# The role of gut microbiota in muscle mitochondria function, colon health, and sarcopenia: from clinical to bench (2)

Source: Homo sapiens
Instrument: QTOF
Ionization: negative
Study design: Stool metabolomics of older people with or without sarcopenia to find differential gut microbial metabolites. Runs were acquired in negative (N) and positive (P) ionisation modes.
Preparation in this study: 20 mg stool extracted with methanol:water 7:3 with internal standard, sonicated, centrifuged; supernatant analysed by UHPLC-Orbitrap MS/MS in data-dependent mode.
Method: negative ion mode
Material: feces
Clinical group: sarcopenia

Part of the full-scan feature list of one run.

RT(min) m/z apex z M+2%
0.73 381.005 8.1e2 - -
0.73 267.963 7.2e2 - -
0.73 301.001 7.0e2 - -
0.73 291.012 6.6e2 - -
0.73 317.054 6.0e2 - -
0.73 178.951 5.4e2 - -
0.73 328.900 5.2e2 - -
0.74 387.059 1.0e3 - -
0.74 169.986 8.6e2 - -
0.74 178.978 7.4e2 - -
0.74 194.067 4.8e2 - -
0.74 419.140 4.2e2 - -
0.75 197.940 1.4e3 - -
0.75 259.931 6.1e2 - -
0.75 133.015 5.7e2 - -
0.75 115.004 5.5e2 - -
0.75 161.973 4.9e2 - -
0.75 217.030 1.2e3 - -
0.75 185.022 1.2e3 - -
0.75 257.935 1.1e3 - -
0.75 174.087 9.7e2 - -
0.75 154.018 8.6e2 - -
0.75 241.092 8.1e2 - -
0.75 124.991 7.4e2 - -
0.75 193.996 5.7e2 - -
0.75 197.013 4.6e2 - -
0.75 298.113 3.1e2 - -
0.76 134.944 1.1e3 - -
0.76 168.028 6.9e2 - -
0.76 118.969 4.7e2 - -
0.76 206.010 3.3e2 - -
0.77 145.061 1.4e3 - -
0.77 426.876 5.6e2 - -
0.77 195.087 2.4e2 - -
0.78 221.984 1.2e3 - -
0.78 173.104 1.1e3 - -
0.78 218.040 9.9e2 - -
0.78 170.044 8.1e2 - -
0.78 236.985 5.8e2 - -
0.79 214.049 1.4e3 - -
0.79 453.101 1.1e3 - -
0.79 439.086 8.4e2 - -
0.79 200.033 8.1e2 - -
0.79 168.991 3.1e2 - -
0.80 313.114 8.4e2 - -
0.80 283.103 7.6e2 - -
0.80 223.138 7.5e2 - -
0.80 263.097 7.4e2 - -
0.80 244.167 4.7e2 - -
0.80 277.033 4.4e2 - -
0.80 256.059 4.1e2 - -
0.80 499.106 3.3e2 - -
0.80 327.129 1.3e3 - -
0.80 143.035 1.2e3 - -
0.80 253.093 1.2e3 - -
0.80 109.030 8.8e2 - -
0.80 81.047 7.7e2 - -
0.80 144.066 7.3e2 - -
0.80 125.025 7.3e2 - -
0.80 83.014 7.2e2 - -
0.80 215.056 6.2e2 - -
0.80 129.056 5.3e2 - -
0.80 146.083 5.2e2 - -
0.80 81.035 4.2e2 - -
0.80 142.051 4.2e2 - -
0.80 199.062 4.0e2 - -
0.81 281.088 1.4e3 - -
0.81 463.156 1.2e3 - -
0.81 121.040 1.2e3 - -
0.81 159.078 9.9e2 - -
0.81 80.039 8.6e2 - -
0.81 311.098 8.5e2 - -
0.81 97.030 8.3e2 - -
0.81 371.117 7.6e2 - -
0.81 203.103 7.0e2 - -
0.81 95.015 6.5e2 - -
0.81 100.041 6.4e2 - -
0.81 319.113 6.1e2 - -
0.81 227.113 5.8e2 - -
0.81 157.051 5.6e2 - -
0.81 185.046 5.5e2 - -
0.81 173.094 5.2e2 - -
0.81 400.144 5.1e2 - -
0.81 403.143 4.3e2 - -
0.81 55.019 4.1e2 - -
0.82 484.167 1.4e3 - -
0.82 459.171 1.2e3 - -
0.82 187.035 1.2e3 - -
0.82 367.124 1.2e3 - -
0.82 530.206 1.1e3 - -
0.82 84.046 1.1e3 - -
0.82 105.019 1.0e3 - -
0.82 156.066 1.0e3 - -
0.82 503.160 9.9e2 - -
0.82 404.104 9.3e2 - -
0.82 428.137 9.0e2 - -
0.82 487.166 8.4e2 - -
0.82 450.128 8.1e2 - -
0.82 217.119 7.0e2 - -
0.82 488.161 6.5e2 - -
0.82 168.033 6.2e2 - -
0.82 455.102 6.0e2 - -
0.82 144.031 5.8e2 - -
0.82 423.160 5.8e2 - -
0.82 318.130 5.2e2 - -
0.82 481.166 5.0e2 - -
0.82 223.081 5.0e2 - -
0.82 438.122 4.3e2 - -
0.82 426.159 4.1e2 - -
0.82 367.084 3.2e2 - -
0.83 117.020 1.4e3 - -
0.83 289.069 1.3e3 - -
0.83 145.014 1.3e3 - -
0.83 473.150 1.3e3 1 -
0.83 335.096 1.2e3 - -
0.83 489.145 1.1e3 - -
0.83 164.986 9.6e2 - -
0.83 412.181 8.4e2 - -
0.83 195.050 8.3e2 - -
0.83 440.175 8.2e2 - -
0.83 535.147 7.5e2 - -
0.83 207.051 7.5e2 - -
0.83 586.197 7.4e2 - -
0.83 456.134 7.3e2 - -
0.83 405.150 7.0e2 - -
0.83 158.047 6.9e2 - -
0.83 224.023 6.9e2 - -
0.83 497.150 6.6e2 - -
0.83 413.129 6.6e2 - -
0.83 186.040 6.5e2 - -
0.83 196.029 6.4e2 - -
0.83 441.123 6.4e2 - -
0.83 475.165 6.3e2 - -
0.83 407.094 6.0e2 - -
0.83 452.141 5.9e2 - -
0.83 502.224 5.7e2 - -
0.83 515.161 5.5e2 - -
0.83 496.165 5.0e2 - -
0.83 468.172 4.9e2 - -
0.83 468.136 4.9e2 - -
0.83 619.207 4.1e2 - -
0.83 335.146 4.0e2 - -
0.83 235.045 3.7e2 - -
0.84 216.088 1.3e3 - -
0.84 365.105 1.0e3 - -
0.84 387.059 9.8e2 - -
0.84 200.056 9.7e2 - -
0.84 517.139 9.3e2 - -
0.84 245.114 8.9e2 - -
0.84 419.094 8.1e2 - -
0.84 275.085 7.7e2 - -
0.84 369.068 7.2e2 - -
0.84 291.070 6.9e2 - -
0.84 176.058 6.0e2 - -
0.84 531.156 6.0e2 - -
0.84 411.110 5.5e2 - -
0.84 539.137 5.3e2 - -
0.84 415.144 5.1e2 - -
0.84 114.020 4.9e2 - -
0.84 245.066 4.8e2 - -
0.84 94.030 4.8e2 - -
0.84 399.112 4.6e2 - -
0.84 394.171 4.6e2 - -
0.84 249.060 4.5e2 - -
0.84 381.101 4.5e2 - -
0.84 482.185 4.2e2 - -
0.84 267.072 4.2e2 - -
0.84 357.102 4.2e2 - -
0.84 265.092 4.2e2 - -
0.84 440.140 4.0e2 - -
0.84 232.083 3.9e2 - -
0.84 547.185 3.9e2 - -
0.84 397.096 3.9e2 - -
0.84 93.047 3.7e2 - -
0.84 83.051 3.6e2 - -
0.84 647.204 3.5e2 - -
0.84 339.128 3.3e2 - -
0.84 511.140 2.8e2 - -
0.85 369.102 1.2e3 - -
0.85 140.083 1.2e3 - -
0.85 205.035 1.2e3 - -
0.85 132.067 1.2e3 - -
0.85 185.022 1.2e3 - -
0.85 373.089 1.1e3 - -
0.85 115.040 1.1e3 - -
0.85 279.107 1.1e3 - -
0.85 110.985 1.1e3 - -
0.85 471.170 1.0e3 - -
0.85 481.122 9.9e2 - -
0.85 521.127 9.6e2 - -
0.85 155.002 9.1e2 - -
0.85 219.051 9.1e2 - -
0.85 517.176 8.8e2 - -
0.85 293.087 8.3e2 - -
0.85 508.168 7.7e2 - -
0.85 453.124 7.5e2 - -
0.85 124.991 7.2e2 - -
0.85 299.053 7.1e2 - -
0.85 353.108 6.8e2 - -
0.85 337.077 6.6e2 - -
0.85 230.067 6.5e2 - -
0.85 287.076 6.3e2 - -
0.85 259.082 6.2e2 - -
0.85 429.123 6.0e2 - -
0.85 321.081 5.9e2 - -
0.85 397.134 5.8e2 - -
0.85 194.997 5.8e2 - -
0.85 501.145 5.7e2 - -
0.85 447.125 5.6e2 - -
0.85 427.144 5.6e2 - -
0.85 329.065 5.5e2 - -
0.85 477.125 5.5e2 - -
0.85 465.126 5.3e2 - -
0.85 467.139 5.3e2 - -
0.85 209.066 5.2e2 - -
0.85 461.098 5.2e2 - -
0.85 421.097 5.1e2 - -
0.85 111.046 5.1e2 - -
0.85 157.014 4.9e2 - -
0.85 309.082 4.8e2 - -
0.85 57.035 4.7e2 - -
0.85 455.138 4.7e2 - -
0.85 483.136 4.6e2 - -
0.85 303.072 4.6e2 - -
0.85 272.077 4.5e2 - -
0.85 231.051 4.4e2 - -
0.85 445.102 4.2e2 - -
0.85 426.106 4.1e2 - -
0.85 205.071 4.1e2 - -
0.85 415.104 3.9e2 - -
0.85 319.068 3.7e2 - -
0.85 955.968 3.7e2 - -
0.85 524.157 3.4e2 - -
0.85 495.182 3.2e2 - -
0.85 513.145 2.7e2 - -
0.85 129.020 1.3e3 - -
0.85 425.129 1.2e3 - -
0.85 489.179 9.9e2 - -
0.85 307.103 9.8e2 - -
0.85 457.156 9.7e2 - -
0.85 485.150 9.6e2 1 -
0.85 388.108 9.4e2 - -
0.85 292.103 8.7e2 - -
0.85 159.030 8.6e2 - -
0.85 181.017 8.6e2 - -
0.85 99.009 8.0e2 - -
0.85 475.120 8.0e2 - -
0.85 94.981 7.5e2 - -
0.85 217.034 7.4e2 - -
0.85 271.059 7.3e2 - -
0.85 177.077 7.3e2 - -
0.85 197.067 6.9e2 - -
0.85 233.066 6.8e2 - -
0.85 344.081 5.8e2 - -
0.85 197.014 5.5e2 - -
0.85 297.075 5.1e2 - -
0.85 133.051 5.0e2 - -
0.85 597.174 4.5e2 - -
0.85 342.105 4.5e2 - -
0.85 419.129 4.3e2 - -
0.85 502.139 4.2e2 - -
0.85 285.072 4.1e2 - -
0.85 182.997 3.4e2 - -
0.85 588.211 3.3e2 - -
0.85 261.060 3.1e2 - -
0.85 438.160 2.8e2 - -
0.86 335.059 1.2e3 - -
0.86 260.023 1.0e3 - -
0.86 284.063 8.7e2 - -
0.86 370.098 8.1e2 - -
0.86 419.083 7.9e2 - -
0.86 439.145 7.1e2 - -
0.86 243.062 6.1e2 - -
0.86 390.124 5.4e2 - -
0.86 520.151 5.0e2 - -
0.86 279.038 3.6e2 - -
0.86 316.087 3.3e2 - -
0.87 148.043 1.1e3 - -
0.87 135.031 1.0e3 - -
0.87 398.093 4.2e2 - -
0.87 400.108 4.0e2 - -
0.88 248.023 7.5e2 - -
0.88 222.044 3.9e2 - -
0.90 219.978 8.1e2 - -
0.90 192.958 5.3e2 - -
0.90 162.940 3.5e2 - -
0.90 113.989 3.1e2 - -
0.90 287.050 4.5e2 - -
0.90 179.016 3.7e2 - -
0.90 119.947 3.3e2 - -
0.91 281.248 3.2e2 - -
0.92 130.943 5.1e2 - -
0.92 206.997 4.1e2 - -
0.92 144.066 3.8e2 - -
0.92 232.975 3.0e2 - -
0.92 222.952 3.0e2 - -
0.93 186.041 3.1e2 - -
0.94 421.066 4.3e2 - -
0.94 1036.993 2.4e2 - -
0.95 115.004 8.6e2 - -
0.95 419.968 3.7e2 - -
0.95 78.035 1.0e3 - -
0.95 291.988 7.3e2 - -
0.95 194.928 5.8e2 - -
0.95 227.114 4.7e2 - -
0.95 225.931 4.7e2 - -
0.95 383.991 2.7e2 - -
0.96 186.077 5.9e2 - -
0.96 94.981 2.8e2 - -
0.97 160.044 5.0e2 - -
0.98 269.913 3.7e2 - -
0.98 222.992 3.5e2 - -
1.00 121.040 4.9e2 - -
1.00 110.073 7.7e2 - -
1.00 299.892 3.1e2 - -
1.00 113.989 2.6e2 - -
1.00 147.946 2.6e2 - -
1.01 113.061 5.7e2 - -
1.01 244.043 4.9e2 - -
1.01 332.020 4.3e2 - -
1.02 283.931 7.5e2 - -
1.02 285.928 6.2e2 - -
1.02 279.015 5.8e2 - -
1.02 241.069 4.9e2 - -
1.02 179.015 2.9e2 - -
1.03 184.063 4.5e2 - -
1.03 217.025 4.0e2 - -
1.03 245.113 3.2e2 - -
1.03 317.056 2.6e2 - -
1.05 981.016 3.7e2 - -
1.05 384.934 3.5e2 - -
1.05 83.051 3.3e2 - -
1.05 319.908 5.9e2 - -
1.05 165.913 4.9e2 - -
1.05 192.958 2.9e2 - -
1.06 119.947 2.9e2 - -
1.06 1036.992 2.8e2 - -
1.07 393.893 3.5e2 - -
1.07 401.955 2.6e2 - -
1.08 93.046 6.8e2 - -
1.08 137.036 4.7e2 - -
1.09 257.819 1.3e3 - -
1.09 255.822 1.1e3 - -
1.09 321.904 5.8e2 - -
1.09 103.921 5.5e2 - -
1.10 201.802 9.4e2 - -
1.10 177.845 6.3e2 - -
1.10 259.816 6.1e2 - -
1.10 187.108 5.4e2 - -
1.10 230.114 4.4e2 - -
1.10 122.894 5.5e2 - -
1.11 435.126 1.1e3 - -
1.11 88.989 4.2e2 - -
1.11 239.104 3.9e2 - -
1.11 383.119 3.6e2 - -
1.12 403.055 1.2e3 - -
1.12 400.110 1.2e3 - -
1.12 462.146 1.1e3 - -
1.12 502.140 1.0e3 - -
1.12 372.114 1.0e3 - -
1.12 307.102 9.8e2 - -
1.12 197.068 9.5e2 - -
1.12 301.103 9.0e2 - -
1.12 82.954 8.6e2 - -
1.12 421.065 8.0e2 - -
1.12 73.030 7.2e2 - -
1.12 361.073 7.0e2 - -
1.12 143.035 6.4e2 - -
1.12 173.093 6.2e2 - -
1.12 317.084 5.6e2 - -
1.12 263.077 5.4e2 - -
1.12 520.150 5.4e2 - -
1.12 388.107 5.3e2 - -
1.12 304.151 5.3e2 - -
1.12 493.131 5.2e2 - -
1.12 521.127 5.0e2 - -
1.12 97.960 4.8e2 - -
1.12 221.067 4.7e2 - -
1.12 167.021 4.7e2 - -
1.12 191.055 4.6e2 - -
1.12 437.122 4.5e2 - -
1.12 325.069 4.4e2 - -
1.12 259.082 4.1e2 - -
1.12 245.067 4.1e2 - -
1.12 312.094 4.0e2 - -
1.12 360.079 3.2e2 - -
1.12 404.105 2.9e2 - -
1.13 279.107 1.3e3 - -
1.13 337.113 1.3e3 - -
1.13 217.119 9.8e2 - -
1.13 92.026 8.8e2 - -
1.13 252.073 8.0e2 - -
1.13 144.066 7.7e2 - -
1.13 375.059 6.0e2 - -
1.13 187.061 5.8e2 - -
1.13 373.089 5.6e2 - -
1.13 537.112 4.9e2 - -
1.13 294.086 4.6e2 - -
1.13 439.144 4.2e2 - -
1.13 231.135 4.1e2 - -
